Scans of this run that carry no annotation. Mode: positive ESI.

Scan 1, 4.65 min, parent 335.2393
{"ions": [[93.071,435],[105.031,628],[139.074,451],[141.093,403],[142.115,403],[149.060,999],[183.140,677],[187.975,435],[275.167,564],[301.177,483],[302.334,451],[325.171,419],[333.171,532],[333.311,644]]}

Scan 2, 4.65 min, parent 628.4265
{"ions": [[109.028,77],[127.039,121],[163.061,153],[163.147,96],[231.142,69],[233.223,136],[269.248,999],[270.250,183],[287.254,210],[288.277,82],[319.179,84],[325.115,99],[365.132,74],[394.277,74]]}

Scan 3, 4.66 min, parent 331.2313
{"ions": [[97.102,85],[105.033,276],[125.096,259],[143.106,175],[149.059,723],[171.102,999],[172.106,208],[189.113,521],[190.117,93],[267.197,60],[279.198,115],[295.190,63],[295.222,102],[313.197,133]]}

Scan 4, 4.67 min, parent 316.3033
{"ions": [[99.084,73],[105.033,284],[125.097,100],[149.059,999],[150.064,143],[155.104,98],[261.181,91],[279.195,371],[280.197,112],[280.264,289],[281.268,127],[297.205,105],[313.179,75],[314.182,80]]}

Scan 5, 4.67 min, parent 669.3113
{"ions": [[141.068,734],[156.111,571],[167.084,693],[220.063,551],[228.141,632],[337.223,693],[353.192,816],[354.195,734],[396.222,571],[472.078,673],[666.335,754],[667.283,673],[667.319,999],[667.367,653]]}

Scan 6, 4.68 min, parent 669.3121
{"ions": [[121.063,745],[133.087,694],[137.092,576],[143.086,610],[167.081,627],[169.101,999],[187.118,931],[227.137,627],[353.190,813],[355.188,593],[365.139,643],[649.365,610],[666.421,576],[667.391,643]]}

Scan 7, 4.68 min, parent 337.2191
{"ions": [[97.027,162],[107.048,176],[137.097,190],[159.102,169],[165.129,239],[202.127,169],[205.121,274],[215.141,176],[221.117,169],[257.124,169],[269.102,169],[310.111,183],[319.168,190],[335.220,999]]}

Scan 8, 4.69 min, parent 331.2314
{"ions": [[105.034,258],[125.097,88],[149.060,999],[150.062,81],[157.081,105],[171.101,303],[189.111,184],[215.103,110],[277.216,120],[279.196,380],[280.196,76],[295.215,91],[296.235,74],[297.206,86]]}

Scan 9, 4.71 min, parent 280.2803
{"ions": [[107.073,648],[108.057,648],[108.086,756],[109.105,594],[170.211,702],[181.061,675],[203.140,648],[248.857,810],[250.254,999],[261.141,810],[266.171,648],[274.145,648],[278.182,972],[278.248,944]]}

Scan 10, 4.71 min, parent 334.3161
{"ions": [[105.032,287],[135.076,122],[148.953,109],[149.059,999],[183.081,113],[186.126,117],[202.161,104],[211.205,104],[217.094,104],[222.070,104],[223.097,169],[271.105,113],[295.131,104],[304.114,104]]}

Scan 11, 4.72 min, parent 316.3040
{"ions": [[94.065,38],[105.033,82],[125.097,39],[149.059,651],[150.065,81],[197.191,59],[250.252,198],[251.251,91],[263.243,74],[268.263,44],[280.263,999],[281.266,332],[298.275,125],[299.276,81]]}

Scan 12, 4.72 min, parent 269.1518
{"ions": [[98.978,465],[99.041,345],[128.995,431],[149.065,345],[149.130,345],[155.044,483],[155.104,345],[159.023,396],[163.068,362],[175.144,396],[176.996,431],[195.058,431],[199.161,413],[267.157,999]]}

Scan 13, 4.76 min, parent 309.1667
{"ions": [[128.065,468],[138.062,563],[147.085,638],[163.076,531],[203.106,478],[221.094,489],[235.073,701],[245.185,617],[255.103,818],[267.102,510],[277.120,500],[289.179,999],[291.198,776],[292.198,542]]}

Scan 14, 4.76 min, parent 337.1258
{"ions": [[137.092,312],[163.109,462],[215.019,287],[217.021,300],[227.010,287],[247.082,362],[276.128,325],[295.084,337],[312.029,300],[317.203,550],[318.206,337],[329.246,362],[335.184,712],[335.219,999]]}

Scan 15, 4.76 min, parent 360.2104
{"ions": [[105.013,73],[105.033,453],[106.037,161],[107.085,70],[114.013,73],[139.111,73],[155.069,70],[156.111,70],[163.076,999],[164.077,289],[165.080,91],[211.095,85],[307.233,99],[317.961,85]]}

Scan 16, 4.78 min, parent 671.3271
{"ions": [[129.103,147],[145.103,158],[147.081,191],[163.075,278],[241.152,158],[261.112,202],[337.103,180],[365.137,339],[411.259,164],[413.225,191],[431.235,164],[568.553,153],[618.361,164],[669.276,999]]}

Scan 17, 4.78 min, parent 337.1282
{"ions": [[121.107,423],[133.101,407],[157.019,474],[168.927,390],[176.151,407],[187.107,423],[191.071,390],[193.120,457],[196.081,407],[227.094,423],[275.203,627],[289.181,407],[313.210,407],[335.221,999]]}

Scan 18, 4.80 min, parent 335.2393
{"ions": [[99.043,522],[105.034,522],[122.036,522],[151.113,587],[154.075,500],[180.091,522],[209.115,522],[210.137,565],[219.144,522],[227.055,543],[245.132,543],[279.244,847],[333.201,999],[333.324,522]]}

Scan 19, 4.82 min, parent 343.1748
{"ions": [[105.034,440],[133.051,64],[137.057,67],[163.076,999],[164.080,128],[209.115,138],[240.234,138],[263.130,67],[271.121,74],[293.214,87],[295.237,64],[309.220,97],[311.220,146],[341.284,90]]}

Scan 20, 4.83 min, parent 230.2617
{"ions": [[105.032,950],[145.930,780],[149.060,560],[156.977,585],[165.103,585],[178.093,634],[179.108,585],[183.174,804],[186.953,999],[190.053,634],[201.080,658],[211.092,682],[212.234,658],[227.073,634]]}

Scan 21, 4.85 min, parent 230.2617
{"ions": [[84.064,500],[99.080,568],[105.032,749],[116.899,477],[123.120,522],[141.067,545],[149.060,999],[150.057,590],[155.106,500],[169.129,522],[201.977,500],[212.238,477],[220.040,590],[228.102,613]]}

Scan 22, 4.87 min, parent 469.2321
{"ions": [[105.069,428],[113.061,257],[119.083,381],[193.087,266],[197.093,276],[201.144,247],[210.111,247],[227.064,276],[261.110,999],[275.201,276],[291.157,342],[312.152,342],[351.178,266],[409.185,504]]}

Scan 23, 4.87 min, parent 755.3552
{"ions": [[105.069,906],[117.071,813],[129.072,999],[169.097,976],[193.108,627],[195.116,976],[279.119,604],[314.133,604],[337.234,790],[447.239,674],[455.082,627],[499.313,906],[537.840,743],[582.831,627]]}

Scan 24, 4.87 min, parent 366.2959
{"ions": [[110.071,775],[117.069,315],[119.083,329],[127.085,486],[153.055,302],[156.078,999],[187.107,315],[201.125,329],[223.144,302],[243.100,302],[249.115,329],[270.202,302],[319.182,368],[351.223,329]]}

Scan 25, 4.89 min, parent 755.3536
{"ions": [[129.070,938],[137.064,439],[167.080,590],[180.096,696],[195.118,999],[253.159,772],[265.154,469],[395.184,454],[424.239,439],[433.251,484],[452.431,484],[515.214,484],[554.257,605],[575.257,545]]}

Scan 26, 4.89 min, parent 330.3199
{"ions": [[98.983,135],[105.034,213],[107.075,90],[149.060,999],[191.042,81],[205.052,87],[215.104,87],[255.081,93],[279.229,113],[293.211,116],[294.279,303],[295.227,93],[297.130,87],[310.202,110]]}

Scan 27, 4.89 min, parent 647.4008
{"ions": [[102.067,235],[133.094,235],[139.024,235],[150.062,235],[227.142,243],[241.062,261],[309.845,252],[330.301,278],[337.105,999],[365.134,313],[485.305,365],[487.291,339],[498.204,243],[538.195,243]]}

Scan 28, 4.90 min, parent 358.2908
{"ions": [[105.033,473],[113.069,88],[139.001,99],[159.077,346],[163.077,999],[164.080,215],[179.105,141],[183.175,131],[239.167,95],[275.121,95],[341.197,117],[341.245,176],[342.250,187],[356.279,222]]}

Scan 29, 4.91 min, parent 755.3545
{"ions": [[117.071,560],[131.086,621],[141.071,696],[166.074,545],[169.100,621],[183.116,545],[195.115,893],[235.149,757],[253.158,848],[301.177,545],[365.136,590],[395.183,726],[455.199,999],[674.329,530]]}

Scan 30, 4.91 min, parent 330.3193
{"ions": [[105.034,164],[129.065,208],[130.048,208],[131.054,48],[147.076,117],[149.060,999],[183.175,118],[200.049,57],[200.204,55],[233.108,48],[251.201,61],[275.201,75],[294.288,55],[303.186,55]]}

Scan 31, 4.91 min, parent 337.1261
{"ions": [[109.070,213],[110.982,231],[123.082,231],[131.088,268],[150.069,250],[159.141,259],[199.066,259],[207.138,342],[261.138,259],[276.164,259],[291.165,222],[295.198,342],[303.234,222],[335.217,999]]}

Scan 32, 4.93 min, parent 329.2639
{"ions": [[95.082,116],[98.984,138],[105.033,199],[129.065,459],[130.051,784],[147.076,610],[149.060,999],[151.108,186],[155.107,157],[157.086,116],[169.125,157],[197.117,296],[200.203,238],[295.232,141]]}

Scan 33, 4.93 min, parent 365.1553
{"ions": [[141.093,233],[169.097,233],[183.106,204],[196.151,252],[199.144,213],[231.131,223],[236.172,213],[273.106,213],[313.340,204],[329.278,204],[345.164,204],[348.252,999],[349.252,213],[363.175,436]]}

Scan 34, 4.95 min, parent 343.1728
{"ions": [[105.033,474],[137.083,85],[141.119,99],[151.072,92],[153.097,99],[153.127,164],[163.074,999],[164.078,157],[186.077,89],[240.997,89],[267.127,89],[295.189,92],[308.014,89],[309.211,89]]}

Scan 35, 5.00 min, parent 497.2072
{"ions": [[111.083,329],[116.060,329],[123.086,354],[157.096,316],[163.056,329],[217.103,329],[222.121,329],[249.148,316],[261.107,999],[263.102,316],[277.139,303],[331.291,417],[381.181,316],[494.290,468]]}

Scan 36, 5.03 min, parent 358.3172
{"ions": [[104.913,65],[105.034,308],[106.034,55],[123.117,95],[141.090,63],[152.110,58],[163.076,999],[164.077,138],[167.107,85],[173.056,58],[207.142,58],[241.009,75],[299.226,68],[325.210,58]]}

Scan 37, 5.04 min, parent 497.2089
{"ions": [[225.031,226],[233.077,242],[261.111,999],[262.113,314],[269.154,234],[282.107,226],[284.127,234],[291.199,500],[337.109,258],[381.094,282],[382.094,218],[392.329,218],[463.300,500],[464.298,234]]}

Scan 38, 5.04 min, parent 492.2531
{"ions": [[105.034,436],[117.090,168],[127.047,96],[142.974,92],[149.059,999],[193.085,858],[211.095,356],[233.075,96],[336.162,107],[341.099,559],[342.105,241],[344.706,111],[424.296,92],[489.249,111]]}

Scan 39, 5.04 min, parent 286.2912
{"ions": [[95.084,89],[111.081,72],[113.055,51],[167.105,57],[221.190,55],[235.208,51],[238.249,74],[239.262,98],[240.103,51],[250.250,113],[251.199,53],[268.264,999],[269.269,264],[277.169,51]]}

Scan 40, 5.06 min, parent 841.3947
{"ions": [[143.081,920],[154.085,762],[257.124,710],[281.116,788],[281.153,710],[339.196,762],[340.199,920],[341.204,736],[481.220,788],[541.252,736],[602.263,762],[661.282,999],[705.298,920],[781.324,788]]}

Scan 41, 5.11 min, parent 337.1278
{"ions": [[126.982,107],[151.040,135],[169.017,112],[217.197,112],[229.109,130],[235.144,121],[239.961,121],[255.113,125],[264.057,149],[301.146,112],[326.132,135],[329.087,116],[334.883,112],[335.218,999]]}

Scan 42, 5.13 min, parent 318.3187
{"ions": [[106.037,183],[115.062,165],[119.046,158],[139.156,165],[149.059,652],[150.063,518],[162.059,165],[163.076,213],[209.095,195],[284.273,171],[288.153,189],[300.290,609],[301.296,390],[316.321,999]]}

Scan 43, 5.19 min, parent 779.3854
{"ions": [[167.080,118],[247.195,67],[365.136,102],[394.877,75],[428.192,75],[437.193,999],[438.200,395],[504.713,97],[512.034,67],[513.979,81],[559.674,75],[581.272,70],[665.065,70],[776.314,94]]}

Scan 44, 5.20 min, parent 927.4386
{"ions": [[169.102,297],[233.136,322],[305.189,272],[437.190,264],[508.248,347],[511.335,454],[568.254,438],[678.981,314],[679.951,322],[687.289,248],[761.258,248],[790.984,256],[923.006,999],[924.014,999]]}

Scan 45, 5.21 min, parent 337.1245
{"ions": [[93.061,71],[121.026,74],[125.102,74],[165.088,71],[194.123,71],[259.160,84],[275.223,68],[289.170,74],[303.203,71],[317.168,93],[331.211,71],[332.066,74],[335.220,999],[335.306,90]]}

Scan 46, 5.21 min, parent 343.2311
{"ions": [[105.032,477],[105.070,78],[109.097,102],[129.061,81],[137.104,72],[140.814,93],[163.075,999],[164.081,183],[189.110,90],[307.191,108],[308.292,246],[310.205,111],[324.304,78],[325.201,90]]}

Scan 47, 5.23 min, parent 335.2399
{"ions": [[95.065,585],[105.031,585],[113.055,585],[122.908,634],[149.062,878],[150.061,999],[223.135,731],[239.081,658],[243.107,658],[299.049,756],[302.985,804],[317.203,658],[331.331,682],[333.201,853]]}

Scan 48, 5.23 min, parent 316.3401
{"ions": [[105.034,595],[106.049,94],[119.084,74],[143.110,77],[149.060,999],[150.063,206],[159.114,94],[163.075,675],[185.116,77],[245.101,88],[261.221,80],[263.203,88],[281.213,675],[282.214,174]]}

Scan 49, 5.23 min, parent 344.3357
{"ions": [[77.038,60],[105.034,309],[106.035,66],[120.079,58],[130.052,51],[163.075,999],[164.079,105],[195.069,56],[210.108,54],[278.284,54],[308.294,299],[308.335,54],[309.299,101],[327.189,54]]}

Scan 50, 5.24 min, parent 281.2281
{"ions": [[105.038,143],[109.100,180],[133.105,129],[137.094,203],[149.135,143],[151.111,254],[163.077,190],[175.110,129],[219.102,125],[247.241,162],[263.200,999],[264.203,278],[265.215,176],[279.156,278]]}

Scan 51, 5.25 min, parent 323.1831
{"ions": [[111.043,32],[118.040,32],[133.064,61],[145.107,34],[167.107,32],[176.082,52],[179.075,34],[230.125,40],[259.171,56],[275.147,38],[281.119,49],[303.130,39],[321.111,999],[321.202,443]]}

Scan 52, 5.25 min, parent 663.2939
{"ions": [[135.088,107],[169.087,99],[235.003,95],[235.150,95],[239.049,99],[250.161,114],[262.154,99],[321.111,999],[321.202,339],[322.115,275],[323.117,145],[365.134,793],[366.137,145],[510.236,103]]}

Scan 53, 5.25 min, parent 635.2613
{"ions": [[199.147,98],[221.091,98],[259.171,127],[318.157,101],[321.110,999],[321.205,264],[322.116,358],[335.181,107],[337.104,211],[337.172,111],[559.273,205],[560.283,98],[633.360,117],[633.423,98]]}

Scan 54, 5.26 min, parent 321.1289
{"ions": [[105.032,338],[107.049,369],[173.048,446],[184.094,446],[191.143,369],[193.085,384],[202.130,400],[235.073,461],[259.169,338],[271.167,354],[277.063,354],[277.213,354],[279.049,400],[319.183,999]]}

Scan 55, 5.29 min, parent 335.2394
{"ions": [[126.097,304],[149.063,825],[150.064,999],[163.111,250],[191.134,271],[221.147,271],[250.136,250],[253.132,282],[277.209,271],[289.177,261],[301.224,391],[319.235,380],[320.238,261],[333.199,901]]}

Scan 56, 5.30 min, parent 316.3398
{"ions": [[99.084,55],[105.034,191],[135.120,53],[143.113,53],[148.985,51],[149.059,999],[150.064,267],[155.107,161],[157.081,57],[163.072,64],[279.235,78],[282.280,55],[297.140,68],[301.215,91]]}

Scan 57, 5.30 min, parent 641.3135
{"ions": [[117.065,675],[120.096,675],[129.069,675],[141.090,675],[155.082,675],[168.091,891],[261.107,999],[282.277,756],[283.173,702],[363.237,702],[498.301,810],[638.055,837],[638.334,999],[639.383,864]]}

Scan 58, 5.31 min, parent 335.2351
{"ions": [[105.033,999],[106.041,511],[141.078,511],[150.067,644],[151.068,555],[176.071,511],[272.213,599],[290.843,532],[295.142,644],[298.224,532],[317.214,577],[319.223,555],[321.174,532],[333.204,999]]}

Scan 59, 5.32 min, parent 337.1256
{"ions": [[123.120,94],[130.013,94],[133.096,111],[171.138,102],[192.095,107],[196.106,102],[221.147,107],[263.159,98],[271.167,102],[285.224,102],[294.244,102],[308.170,102],[321.257,132],[335.217,999]]}

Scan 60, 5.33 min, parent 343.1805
{"ions": [[105.034,399],[106.036,110],[122.076,70],[125.099,68],[126.098,73],[138.100,104],[155.108,175],[163.076,999],[164.079,292],[165.082,107],[307.189,102],[325.200,297],[341.123,70],[341.203,73]]}

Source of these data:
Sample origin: Homo sapiens
Mass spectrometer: maXis
Preparation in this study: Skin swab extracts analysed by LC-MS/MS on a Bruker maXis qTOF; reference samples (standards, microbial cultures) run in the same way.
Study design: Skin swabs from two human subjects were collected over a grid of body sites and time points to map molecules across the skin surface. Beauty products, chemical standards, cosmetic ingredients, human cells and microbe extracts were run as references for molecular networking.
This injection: material: skin swab
Dataset: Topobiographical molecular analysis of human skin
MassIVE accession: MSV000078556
